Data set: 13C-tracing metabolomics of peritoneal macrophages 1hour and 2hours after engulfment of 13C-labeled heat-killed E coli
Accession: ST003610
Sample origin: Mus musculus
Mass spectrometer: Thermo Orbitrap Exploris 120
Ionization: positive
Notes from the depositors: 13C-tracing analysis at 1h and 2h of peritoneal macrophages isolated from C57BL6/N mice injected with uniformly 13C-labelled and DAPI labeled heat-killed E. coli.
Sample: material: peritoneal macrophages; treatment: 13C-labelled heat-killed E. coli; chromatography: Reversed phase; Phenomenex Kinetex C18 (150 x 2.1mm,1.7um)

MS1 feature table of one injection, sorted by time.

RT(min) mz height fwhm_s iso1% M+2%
4.06 486.961 5.0e4 6 - -
4.07 235.000 7.8e4 3 - -
4.07 92.006 7.1e4 1 - -
4.07 133.530 5.0e4 4 - -
4.07 130.533 8.6e5 4 - -
4.07 109.524 3.6e5 5 - -
4.07 182.980 9.4e4 4 - -
4.07 113.518 5.9e4 2 - -
4.07 154.979 5.5e4 4 - -
4.08 249.939 7.2e4 4 - -
4.08 119.516 6.4e4 2 - -
4.08 373.887 6.0e4 2 - -
4.08 237.221 5.4e4 3 - -
4.08 271.895 5.2e4 3 - -
4.08 76.039 8.5e4 4 - -
4.08 145.954 7.4e4 8 - -
4.08 172.996 6.4e4 4 - -
4.09 81.521 1.1e6 3 - -
4.09 69.495 6.9e4 2 - -
4.09 380.931 6.5e4 3 - -
4.09 161.494 5.8e4 6 - -
4.09 119.086 2.4e5 29 - -
4.09 96.515 5.8e4 4 - -
4.09 137.964 5.3e4 2 - -
4.10 200.991 1.1e5 6 - -
4.10 119.516 5.8e4 7 - -
4.10 119.029 1.8e5 4 - -
4.10 187.960 1.1e5 7 - -
4.10 113.518 5.4e4 4 - -
4.10 83.517 5.3e4 2 - -
4.10 248.901 5.1e4 4 - -
4.10 156.991 7.0e5 8 - -
4.10 91.505 4.6e5 4 - -
4.10 161.970 1.1e5 8 - -
4.10 158.965 1.0e5 3 - -
4.10 135.970 6.1e4 9 - -
4.11 184.986 1.0e6 3 - -
4.11 96.961 1.0e5 6 - -
4.11 120.025 7.1e4 4 - -
4.11 330.916 7.0e4 4 - -
4.11 97.992 6.7e4 4 - -
4.11 78.500 5.8e4 6 - -
4.11 173.959 5.2e4 1 - -
4.11 221.994 5.1e4 1 - -
4.11 154.995 8.2e4 8 - -
4.11 182.990 7.8e4 4 - -
4.11 120.037 7.5e4 3 - -
4.12 174.977 1.2e5 3 - -
4.12 133.975 1.0e5 2 - -
4.12 172.991 9.2e4 2 - -
4.12 163.491 7.6e4 7 - -
4.12 69.494 6.7e4 3 - -
4.12 137.038 6.3e4 4 - -
4.12 111.522 8.1e5 8 - -
4.12 119.528 1.4e5 6 - -
4.12 154.987 7.2e4 2 - -
4.12 170.980 4.8e4 6 - -
4.13 110.023 3.2e5 1 - -
4.13 98.016 1.5e5 7 - -
4.13 72.937 5.4e4 3 - -
4.13 83.039 5.0e4 5 - -
4.13 255.939 4.8e4 6 - -
4.14 101.011 7.1e4 5 - -
4.14 91.009 6.3e4 3 - -
4.14 85.084 5.2e4 3 - -
4.14 125.536 5.0e4 4 - -
4.14 120.536 5.0e4 2 - -
4.15 170.488 6.4e4 7 - -
4.15 133.975 9.2e4 7 - -
4.15 78.500 6.7e4 5 - -
4.16 184.986 8.3e5 2 - -
4.16 109.516 7.7e4 2 - -
4.16 69.495 5.3e4 5 - -
4.17 77.999 1.0e6 2 - -
4.17 131.035 5.1e4 4 - -
4.17 90.507 8.7e5 1 - -
4.17 100.014 1.6e5 4 - -
4.17 174.957 5.6e4 13 - -
4.18 91.505 3.7e5 8 - -
4.18 190.967 6.3e4 14 - -
4.18 113.518 5.8e4 2 - -
4.19 90.507 9.0e5 1 - -
4.19 68.993 8.9e5 2 - -
4.19 101.012 7.9e4 3 - -
4.19 110.023 2.0e5 1 - -
4.19 158.965 5.3e4 4 - -
4.19 171.993 9.9e5 1 - -
4.19 77.999 7.9e5 4 - -
4.20 90.507 8.2e5 3 - -
4.22 115.964 4.5e5 11 - -
4.22 120.026 5.6e4 6 - -
4.22 100.510 1.1e6 4 - -
4.22 171.993 9.3e5 2 - -
4.22 68.994 5.3e5 1 - -
4.23 90.507 7.6e5 1 - -
4.23 110.023 1.5e5 3 - -
4.23 176.972 8.6e5 3 - -
4.24 101.012 5.3e4 2 - -
4.24 68.993 6.0e5 2 - -
4.25 73.532 1.9e5 16 - -
